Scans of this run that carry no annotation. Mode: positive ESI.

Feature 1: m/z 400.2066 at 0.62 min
183.0082:124 186.1183:138 188.1236:122 189.1157:124 198.8753:138 207.1281:174 211.1209:358 213.1670:129 219.1364:124 227.1065:186 228.1836:126 233.1262:176 235.1198:150 239.1241:157 244.1256:999 245.1284:205 253.1181:203 253.1478:191 258.9627:131 261.1235:153 261.1550:136 263.1315:231 266.1758:167 277.1876:124 278.1585:124 280.1651:136 289.1662:131 299.2095:205 326.0196:136 326.3816:172 337.2088:179 345.6961:165 360.2263:212 375.7003:150 388.2361:131 396.2736:150

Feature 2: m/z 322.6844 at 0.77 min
155.0827:192 155.1145:90 156.1178:96 158.0969:109 161.0005:123 166.0913:116 175.1210:999 176.1233:134 183.1150:185 185.1037:85 188.9800:172 197.1313:114 199.1882:125 200.1407:233 209.0670:116 214.9527:107 216.0040:83 221.1003:125 226.0741:116 227.0640:139 228.1220:92 229.0150:148 235.1188:129 241.1420:136 255.1413:89 258.9439:94 272.1744:119 274.1948:92 281.0883:90 285.2762:107 288.2000:284 289.1541:116 290.7499:94 294.1404:235 309.8154:92 314.1892:94

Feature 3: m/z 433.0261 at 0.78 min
144.9565:168 152.9587:104 158.9723:101 174.9696:327 176.9858:95 182.9312:83 182.9561:163 186.9297:108 186.9700:154 187.1547:89 192.9759:79 196.9702:100 198.9634:202 210.9485:151 210.9700:170 216.9769:212 228.9796:114 232.9728:83 234.9890:199 237.9500:88 241.0044:79 241.0760:83 248.9413:79 249.0164:189 250.0113:98 252.9578:107 260.8538:92 275.0046:103 276.0054:132 276.9957:999 278.0162:132 283.9326:89 295.0780:105 298.0440:94 300.9985:136 377.3455:81

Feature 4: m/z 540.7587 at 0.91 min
145.0608:105 161.1208:141 162.0959:179 209.1217:124 233.0813:92 238.8322:96 261.1260:100 263.1458:231 287.3307:107 289.0965:179 305.1051:120 309.0394:105 322.4009:103 368.9322:96 374.9661:94 381.9469:96 385.2449:102 395.0536:113 396.8730:103 417.7104:999 417.8245:102 418.2029:399 418.7090:205 427.8838:102 432.7047:395 433.2260:107 433.8572:94 434.8018:98 439.7260:128 441.7168:120 442.1915:120 442.2390:120 465.2348:130 516.6065:105 521.3088:96 523.2607:109

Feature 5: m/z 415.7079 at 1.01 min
155.0847:127 184.1085:163 188.0905:320 188.1104:140 195.0743:119 200.0994:252 200.1468:158 201.0931:246 202.0889:406 217.1420:124 218.1158:129 226.1161:100 227.1077:107 260.8260:100 263.1472:122 270.8814:121 272.1318:147 288.8980:132 291.8746:107 293.1507:209 298.1802:104 303.1670:129 312.9390:115 314.0621:102 316.1860:230 322.9673:108 325.9532:116 347.2073:141 350.3178:107 355.7036:132 358.4316:107 371.2150:108 389.2177:108 403.1737:999 404.1826:436 405.1663:124

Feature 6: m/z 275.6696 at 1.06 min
145.0201:129 146.9922:133 147.0122:201 150.9556:101 157.0958:108 157.1112:131 159.0131:367 160.9685:161 161.0041:190 161.0265:147 170.9628:112 173.9500:98 175.0670:103 175.1230:136 185.1015:386 186.1059:171 187.0011:197 188.1027:178 189.0233:103 197.1269:229 198.1346:115 199.9840:133 205.0163:363 205.0599:157 205.9896:108 217.1348:150 226.0418:96 230.0336:94 233.1348:124 234.1376:126 239.1497:999 240.1558:161 241.9530:96 249.0861:101 256.1811:349 273.0544:117

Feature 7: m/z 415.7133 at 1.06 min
155.0844:219 158.1178:112 172.8649:135 183.1154:199 183.1472:221 185.0943:103 188.0891:453 190.8763:221 200.1009:236 201.0826:363 202.0914:341 218.1181:221 218.1429:149 245.0983:112 245.1254:133 246.1600:101 248.8371:107 254.8999:105 263.1410:190 272.1357:278 272.1747:160 274.7422:114 293.1652:146 315.1703:315 322.8522:112 335.8836:101 346.2145:111 355.7230:105 358.1436:111 358.1801:101 375.1859:103 386.1581:138 403.1716:999 404.1744:140 404.2033:170 405.1764:146

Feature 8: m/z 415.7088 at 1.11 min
165.1177:124 183.1265:185 183.1522:156 185.0930:299 188.0927:339 193.1306:124 194.1092:116 195.0771:151 200.1002:168 201.0910:717 202.0916:304 218.1238:151 225.1336:151 235.9399:124 244.1353:121 255.1170:129 270.8211:121 272.1344:321 274.1475:139 287.0677:143 288.9999:193 293.9333:139 313.1443:119 313.9123:129 314.2066:156 315.1790:354 317.1859:124 335.8917:183 350.6785:171 358.1533:151 375.1839:247 394.2356:176 403.1785:999 404.1632:218 405.1882:129 410.8258:119

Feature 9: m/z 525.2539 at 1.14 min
147.0805:315 148.0835:59 193.0087:55 227.1071:46 227.1233:65 235.1235:55 244.1304:999 257.8719:60 277.0049:155 288.1002:55 289.9994:58 309.7523:46 336.0381:78 361.7458:52 363.8569:59 385.6597:47 401.2768:48 405.7598:47

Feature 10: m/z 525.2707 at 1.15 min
144.8693:45 147.0783:346 180.1007:52 193.8681:46 194.9132:54 196.0633:54 198.8659:45 216.9791:50 222.8500:72 226.1187:96 227.0996:116 244.1271:999 244.8770:46 245.1287:123 246.1291:48 263.1432:47 266.1705:63 277.0048:54 279.1651:53 288.9071:42 315.9976:46 318.9544:50 319.8303:47 324.0661:43 349.0596:67 368.0862:55 373.3980:48 382.9926:48 384.1927:50 389.8438:77 396.4063:60 403.1647:50 420.9990:56 501.3351:45 505.9554:64 506.2219:51

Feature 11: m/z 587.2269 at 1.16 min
145.0477:77 162.1038:49 175.0364:50 199.1008:73 201.0988:53 221.1017:65 229.1104:71 242.1001:54 246.1600:56 247.1164:172 251.0998:59 254.1604:57 263.1387:294 264.1168:66 303.1438:50 317.2505:52 341.1448:999 342.1564:162 350.8710:52 353.1458:78 371.1645:75 372.1836:64 389.1763:203 389.2361:62 390.1819:61 407.1942:111 407.2624:94 408.1861:110 426.1840:83 439.3180:56 442.8520:76 451.9215:51 466.8389:57 551.2300:142 551.2821:62 569.2329:60

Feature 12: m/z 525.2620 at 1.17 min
147.0795:263 148.0827:72 154.9297:31 198.1210:35 204.9067:32 216.0992:33 220.9872:35 226.1191:66 227.1046:118 244.1294:999 245.1589:70 276.1548:39 277.0137:40 294.0663:30 296.3566:39 304.0400:46 318.9391:33 320.9444:40 337.9403:44 338.9681:32 348.0948:36 352.2365:39 404.9846:31 416.7976:39 433.1941:31 476.2829:35 477.2369:33 523.2621:34

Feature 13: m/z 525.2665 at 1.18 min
147.0781:323 162.8788:52 163.0074:50 183.0707:52 184.0447:46 189.8483:47 212.8272:54 212.9922:48 225.0035:48 227.1044:258 236.9147:46 244.1293:999 245.1335:267 261.7325:62 264.9040:53 265.0275:52 270.9319:57 288.8978:62 293.1834:47 301.9142:52 302.9473:45 307.9472:50 314.9405:65 321.1452:50 322.0341:47 325.8910:50 330.9562:63 337.1163:60 337.8215:60 337.9048:53 353.0154:55 378.2913:47 383.1444:51 436.4565:47 493.0171:46 503.8780:49

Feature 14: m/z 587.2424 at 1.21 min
150.9452:96 156.0856:96 212.1104:96 215.8687:96 230.1208:278 236.0659:119 247.1159:148 263.1375:265 264.1210:98 264.1728:146 280.8777:113 283.1353:104 289.9973:100 305.9583:96 336.8953:102 341.1462:999 342.1451:272 353.1537:111 355.1874:102 365.3650:104 371.1573:113 379.7044:173 387.9638:104 389.1730:424 407.1834:291 408.1879:219 409.2109:104 413.8403:107 426.2401:107 447.7134:98 493.8549:96 515.7256:100 521.8730:105 525.2893:128 536.2366:138 562.8087:148

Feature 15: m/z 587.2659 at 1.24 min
145.0538:54 162.0918:80 174.0900:69 198.0991:78 226.1191:86 242.1067:63 246.1032:73 246.1374:71 247.1136:154 262.8064:69 263.1412:339 263.9285:56 264.1302:166 326.1688:61 341.1469:999 342.1535:175 353.1604:59 355.4024:62 367.9797:71 371.1713:152 389.1696:448 389.2240:88 390.1732:143 407.1802:291 408.1699:65 417.9312:57 425.5166:65 426.1813:82 440.7746:72 479.2519:59 516.2648:69 531.9172:55 551.2399:179 569.2177:60 569.2684:55 585.3129:60

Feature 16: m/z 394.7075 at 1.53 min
154.0877:79 157.1096:133 165.0541:77 181.1012:119 181.1257:92 186.1190:96 186.1610:99 197.1268:550 198.1256:119 199.1056:262 200.1248:88 215.1400:130 223.8841:71 241.0859:217 241.1330:332 242.1345:147 243.1329:999 258.1559:190 261.1486:135 269.1181:102 286.1496:286 289.6968:102 308.1567:124 311.1567:116 311.1888:92 329.0940:104 332.8879:76 333.9405:88 347.1856:87 354.1571:130 354.1844:165 355.1752:72 371.2581:228 372.2410:78 376.6964:83 383.3356:76

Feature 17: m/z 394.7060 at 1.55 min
157.1074:130 157.1389:132 183.1133:163 197.1272:345 198.1381:170 199.1159:234 212.8696:144 214.1241:132 215.1418:165 216.8654:139 220.8680:137 226.1228:241 227.0358:182 227.0996:519 240.1435:274 241.1332:999 242.1449:187 243.1350:359 244.1268:227 258.1547:527 259.1575:227 263.9675:132 267.1078:144 269.1250:420 269.1568:196 285.1570:201 285.1996:149 286.1507:843 287.1546:350 314.8527:132 335.2687:149 354.2095:265 371.2357:841 371.2634:579 372.2283:132 382.2072:224

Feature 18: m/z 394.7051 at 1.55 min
154.0900:365 156.9600:114 156.9829:172 157.1077:143 177.1196:184 182.9622:117 183.0850:112 195.0845:117 197.1310:262 200.0404:102 205.0401:136 208.2158:110 215.1548:119 218.8658:112 231.1393:117 241.1320:496 243.1323:322 258.1520:410 259.1602:138 269.1213:303 280.9928:112 286.1494:999 286.9411:145 292.8488:155 308.1534:112 311.1666:119 314.9915:138 319.1857:122 343.2462:117 354.2337:114 371.2356:768 372.2373:167 381.2276:117 382.2095:212 386.7450:131 390.2925:119

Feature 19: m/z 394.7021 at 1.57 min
154.0867:161 157.1116:377 180.0769:127 182.0716:145 182.9490:131 183.0884:117 194.0805:137 197.1358:195 198.1307:358 199.1105:191 206.9892:125 213.1641:133 215.1424:209 225.9170:151 241.0815:260 241.1285:252 243.1347:999 244.1345:193 258.1597:139 269.1191:264 269.1530:193 269.8784:107 270.9469:113 286.1507:598 287.1561:151 308.1712:173 311.1589:123 329.1730:145 329.2009:131 353.2320:139 355.2445:113 368.2451:137 371.2350:602 372.2415:395 382.2087:191

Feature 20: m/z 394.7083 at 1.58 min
153.1457:186 157.1340:198 164.1292:216 166.0102:220 168.9682:220 179.0811:209 197.1348:669 198.1212:209 199.1004:224 206.1402:186 207.9839:251 210.9248:224 212.1324:194 214.1691:224 226.1227:444 241.1301:631 243.0409:201 243.1339:999 248.8761:194 258.1518:232 265.7101:216 269.1182:338 284.1705:190 286.1512:870 286.1963:228 287.1542:296 303.1712:235 304.2003:186 306.7044:228 325.9672:186 340.9347:235 371.2508:744 371.2841:273 371.6607:205 373.2656:224 382.2019:308

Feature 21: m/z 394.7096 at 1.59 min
153.1051:107 157.1100:256 185.1729:116 197.1321:483 198.1299:111 198.9476:91 213.0903:123 213.1590:78 215.1398:116 223.9851:109 225.1198:78 227.1207:116 241.0813:99 241.1329:446 243.1353:999 243.1725:95 252.1048:86 254.1515:91 258.1522:141 259.0967:110 269.1245:166 276.9923:114 285.1159:79 286.1543:589 287.1438:86 308.1767:77 308.8420:92 311.1637:77 332.0121:82 354.1668:78 354.2372:124 371.2401:814 372.2467:127 381.2117:152

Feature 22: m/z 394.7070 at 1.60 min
152.9333:104 155.0886:102 157.1065:318 172.0737:166 181.1165:119 197.1280:639 207.8592:104 215.1815:132 234.1168:119 241.0227:119 241.0875:154 241.1308:452 242.9548:117 243.1352:671 252.1076:122 255.1638:134 258.1630:253 265.1384:154 268.3189:104 269.1206:350 270.1599:144 272.1440:124 286.1551:626 286.2468:114 287.1517:204 298.3221:119 347.1950:196 352.7113:117 354.2386:154 371.2380:999 371.3241:102 372.2384:189 377.8272:114 382.2070:231

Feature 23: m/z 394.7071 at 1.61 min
155.0915:128 157.1051:192 174.1884:114 174.9677:149 182.1078:136 197.1264:316 199.1068:128 215.1415:122 226.1165:132 227.1148:138 231.1093:101 241.0916:111 241.1283:543 243.1341:365 243.1716:178 244.1477:147 258.1534:231 258.1897:112 259.1824:112 272.9802:118 283.9077:114 286.1501:999 287.1501:281 288.9468:124 304.7344:145 308.2007:116 315.0491:128 329.1698:237 340.1972:116 347.1813:109 371.2412:640 372.1813:177 372.2397:211 374.1031:124 382.2190:116 383.2360:120

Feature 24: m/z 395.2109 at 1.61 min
157.1099:138 181.1009:90 185.0178:57 197.1298:285 198.1301:107 199.1062:125 208.1184:57 213.0924:67 215.1386:105 216.8787:61 224.0982:63 225.1517:92 226.1181:110 227.1098:223 228.1077:62 228.9739:68 241.1298:999 242.1275:111 243.1369:132 252.1024:68 258.1604:647 259.1566:71 269.1278:799 270.1330:86 282.9874:59 285.0868:61 285.1670:65 286.1509:873 287.1470:85 287.1835:75 340.1977:75 354.2075:251 365.1701:56 371.2348:538 372.2598:80 373.2476:68

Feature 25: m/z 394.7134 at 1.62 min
154.0846:123 157.1071:188 186.1239:114 197.1310:570 199.1275:137 199.1485:118 215.1365:141 239.0831:179 241.1304:865 243.1338:792 244.1434:223 254.0978:118 258.1559:239 269.1268:278 286.1486:999 287.1496:188 308.1606:215 311.0860:111 311.1625:127 312.1667:125 340.1897:179 347.1829:114 356.0196:121 357.2012:130 357.2187:125 365.2292:151 367.2192:116 371.2447:985 372.2436:329 381.2183:223 383.2366:125

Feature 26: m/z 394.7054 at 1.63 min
156.1262:106 157.1102:468 197.1374:353 199.1083:304 201.0158:97 211.1550:104 214.9768:123 215.1406:128 224.1078:101 236.8698:142 241.1265:999 242.0848:102 242.1494:172 243.1293:174 252.1395:99 258.1554:528 259.1553:133 269.1273:504 269.1653:188 270.1260:160 270.1599:99 285.1630:120 286.1518:860 287.1494:171 299.2356:97 325.1526:106 327.1581:142 328.2554:97 338.2027:106 340.2390:104 345.1814:99 353.2755:104 354.2233:125 364.1840:120 371.2404:550 372.2383:220

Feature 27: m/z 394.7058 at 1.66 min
148.1037:180 154.0885:353 157.1078:392 167.0872:226 172.8730:173 181.0967:184 185.1637:307 197.1305:816 199.1086:314 199.1540:194 208.9412:205 215.1395:173 231.1111:173 239.9640:244 241.1339:201 243.1332:508 244.1415:272 252.1499:169 286.1530:999 288.9581:205 297.0357:187 311.6747:191 317.6562:205 319.1933:201 327.9781:191 336.1550:233 342.1223:208 353.2009:169 354.1806:222 371.2316:738 372.2422:314 375.0794:176 382.2159:194 382.2471:240

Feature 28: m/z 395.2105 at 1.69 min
152.1102:153 154.0964:116 157.1091:231 158.0592:101 165.9910:186 181.0982:173 188.8670:101 189.1476:102 195.0773:153 197.1298:160 199.1302:173 209.0929:209 212.9138:101 215.1488:110 225.1363:121 228.1124:147 241.1293:999 242.1311:209 258.1502:425 259.9470:121 269.1198:317 269.1527:265 284.8992:104 286.1503:934 287.1521:136 289.0668:116 302.9202:127 312.1909:101 329.1711:108 354.2151:157 355.2462:171 356.2622:108 371.2391:485 371.3689:104 372.2315:112 382.2214:116

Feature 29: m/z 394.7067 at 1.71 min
154.0573:88 157.1139:231 158.0876:107 168.9247:99 175.0149:112 182.0832:107 197.1275:290 199.1208:141 203.8931:90 206.1010:107 208.1042:112 208.1525:110 215.1388:138 218.8404:94 226.1552:112 227.1038:250 228.1039:92 241.1274:999 242.1312:294 246.0184:101 247.8755:97 251.1188:103 258.1553:604 259.1688:99 261.8907:95 269.1289:470 286.1544:755 287.1514:94 308.9169:94 311.9420:99 322.9686:94 328.8406:110 354.2206:95 371.2490:294 372.2519:151 382.2016:165

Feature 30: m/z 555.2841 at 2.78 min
151.0895:87 174.1095:88 180.1046:103 194.1215:81 209.1228:91 214.7946:85 230.1356:103 231.1698:328 244.1251:190 244.1631:79 245.1175:103 248.1522:104 257.1454:76 258.8786:89 262.9205:76 263.1797:127 273.1828:999 274.1873:218 279.1374:196 280.1404:95 309.1806:634 310.1938:127 331.2564:79 336.7957:79 339.1815:81 339.2155:80 347.4027:80 347.9420:108 357.2075:110 358.2072:91 362.8997:74 374.3844:80 393.2177:76 403.3236:79 448.2409:76 454.7239:93

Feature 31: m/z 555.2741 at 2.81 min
148.1052:126 150.0915:223 164.1057:262 174.1139:368 180.1045:133 185.1928:149 187.1232:122 227.1715:196 230.1345:203 231.1689:316 239.1322:142 244.1213:162 255.1358:144 273.1776:999 275.1835:126 279.1367:327 294.7431:135 297.1714:149 297.9111:122 309.1851:541 310.1839:165 319.2987:115 338.1600:126 339.1960:225 339.2148:194 346.8455:176 347.0334:124 349.1541:135 357.2085:201 370.0391:133 396.4684:171 406.3683:124 444.1339:129 468.2955:124 480.8337:156 489.6818:117

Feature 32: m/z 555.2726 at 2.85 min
145.0489:47 150.0934:49 164.1213:47 164.1465:61 180.0988:50 185.1601:50 193.8894:54 198.1087:50 209.1251:63 212.1231:56 216.1417:53 227.1755:117 231.1702:206 232.1827:81 241.1591:93 244.1242:71 245.1268:63 263.1791:52 273.1794:999 274.1938:109 275.2020:55 279.1401:69 309.1797:649 310.1807:128 311.1811:57 334.8775:47 339.2000:66 357.1998:119 357.2446:63 375.2247:58 396.8633:51 398.8468:55 406.8582:65 413.2236:47 421.4231:48 465.7638:58

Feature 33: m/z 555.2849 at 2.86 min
150.0938:50 152.1112:96 160.0996:43 164.1115:110 174.1123:61 180.1004:50 182.0085:46 196.0967:72 196.1315:72 198.1086:61 213.1550:43 216.1431:52 217.1297:45 227.1749:191 230.1423:110 231.1693:481 232.1773:46 240.1251:47 244.1209:93 244.1639:86 246.1143:45 248.1431:71 263.1740:52 273.1808:999 274.1821:114 279.1425:101 302.9801:41 309.1837:722 310.1776:137 311.1947:72 314.1745:43 339.1867:97 357.2084:152 437.4481:45 459.3060:42 460.7679:41

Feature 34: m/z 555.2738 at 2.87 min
161.1010:65 164.1033:58 168.1352:77 174.1290:42 180.1002:42 199.8701:45 209.1299:42 211.8292:58 212.1218:75 212.1438:67 227.1777:75 228.1268:51 229.1107:45 230.1365:72 231.1745:108 237.1536:47 258.1356:67 273.1810:999 274.1957:75 284.9471:50 309.1811:504 310.1802:50 310.1986:56 339.1933:64 345.4194:47 351.8725:56 356.7420:45 357.2025:78 358.2059:60 365.0406:48 373.2519:45 375.2072:132 380.8414:43 407.3596:43 466.1432:42 492.2465:44

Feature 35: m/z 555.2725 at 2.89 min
152.1160:79 160.0938:206 164.1078:89 196.1366:123 197.1274:90 210.1221:81 212.1257:157 216.1231:82 227.1748:244 228.1836:90 230.1350:217 231.1693:169 232.1772:90 234.1657:79 244.1266:288 258.1413:82 263.1690:109 263.2072:116 273.1792:999 274.1879:258 296.8728:93 303.9641:85 309.1740:608 310.1839:329 312.9043:90 321.1827:103 327.2320:82 339.1905:192 344.7773:131 349.3997:84 357.1981:185 369.2491:82 373.0797:87 392.2021:82 424.9735:81 501.7893:85

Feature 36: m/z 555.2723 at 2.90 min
145.0538:79 154.9500:69 164.1088:112 174.1115:101 179.1171:73 196.1376:123 212.1341:111 212.1622:80 227.1709:69 228.1746:84 231.1447:83 231.1709:173 232.1810:90 244.1189:72 248.1441:76 255.1643:101 258.9209:83 273.1788:999 274.1907:149 275.1803:83 309.1789:830 310.1810:163 310.2048:135 311.1910:73 339.1917:87 354.8623:82 357.2108:100 358.2048:72 359.8080:77 362.2900:77 363.2910:70 377.8176:70 383.8343:73 394.0402:80 435.7186:102 437.9238:73

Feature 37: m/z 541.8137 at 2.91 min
147.0811:235 163.1079:100 164.0314:143 178.1456:114 193.9118:93 196.1167:102 198.1198:97 211.1381:100 215.7755:88 216.0987:277 216.1369:385 226.1263:100 227.0985:102 236.1524:114 240.2962:99 244.1311:999 260.0204:150 264.2848:109 286.1142:100 303.1287:188 311.1426:111 315.2109:169 315.2911:90 318.0887:99 329.2859:90 351.1735:95 371.4095:102 374.3703:90 397.8917:124 410.6943:99 419.3282:116 440.8365:90 443.7178:92 454.2529:93 485.2567:116 530.2939:118

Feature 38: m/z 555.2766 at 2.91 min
147.0648:98 149.0629:71 150.0930:71 152.1010:92 160.0994:80 174.1180:133 196.0964:125 196.1266:116 198.1466:72 211.1540:82 215.1506:71 224.9978:69 227.1713:79 231.1697:322 231.2212:82 240.9451:69 248.1428:98 273.1796:999 274.1764:141 274.2094:99 275.1899:68 309.1848:578 311.1838:73 311.2532:82 338.2976:132 341.0063:68 355.9973:69 357.2127:150 382.1757:72 417.1324:72 419.4358:83 467.2966:88 469.7604:76 489.1452:73 522.3947:68 539.2465:71

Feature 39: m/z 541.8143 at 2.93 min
145.0593:52 147.0860:65 148.0819:43 166.1091:41 167.1074:41 176.0666:46 181.0607:44 186.8999:73 206.9092:41 216.0971:51 216.1358:70 220.0818:43 223.8342:58 231.1626:43 244.1290:999 245.1297:153 246.1373:112 293.1842:46 300.7545:51 313.2278:44 315.1632:42 351.9163:75 356.8989:58 365.1508:44 370.7246:62 384.2654:46 387.2436:47 387.8607:58 405.4896:42 414.8299:44 431.2744:58 437.8337:52 447.0312:43 450.3960:45 528.3043:48 530.2989:72

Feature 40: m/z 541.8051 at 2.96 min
147.0770:355 165.1118:83 170.1200:86 176.9002:97 188.1072:94 197.1265:79 198.1553:79 216.0943:189 216.1399:309 217.1278:99 227.1026:163 228.1034:140 232.7800:83 232.8030:115 237.1939:122 244.1298:999 245.1432:93 246.2973:82 251.1722:106 297.1786:153 303.1335:167 340.3313:93 356.7417:80 359.8019:92 370.3409:79 370.7056:79 386.9521:89 402.2039:115 424.4865:80 442.2185:112 448.2851:82 519.4813:83 526.3185:84 528.2840:100 530.2806:228 536.7741:80

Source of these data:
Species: Pseudomonas psychrophila
Preparation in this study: Culture on 10% cheese curd agar 3 days, acetonitrile extraction with sonication 1 h, dried, redissolved in methanol; UPLC C18, water/ACN 0.1% formic acid gradient 10-100% B; Bruker compact or Impact II qTOF.
Sample: extract: acetonitrile; method: Bruker compact qTOF, 90% methanol; strain: JB418; medium: 10% cheese curd agar
Data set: 20200311 Pseudomonas psychrophila sp JB418 MS2
Tags: Pseudomonas psychrophila
Accession: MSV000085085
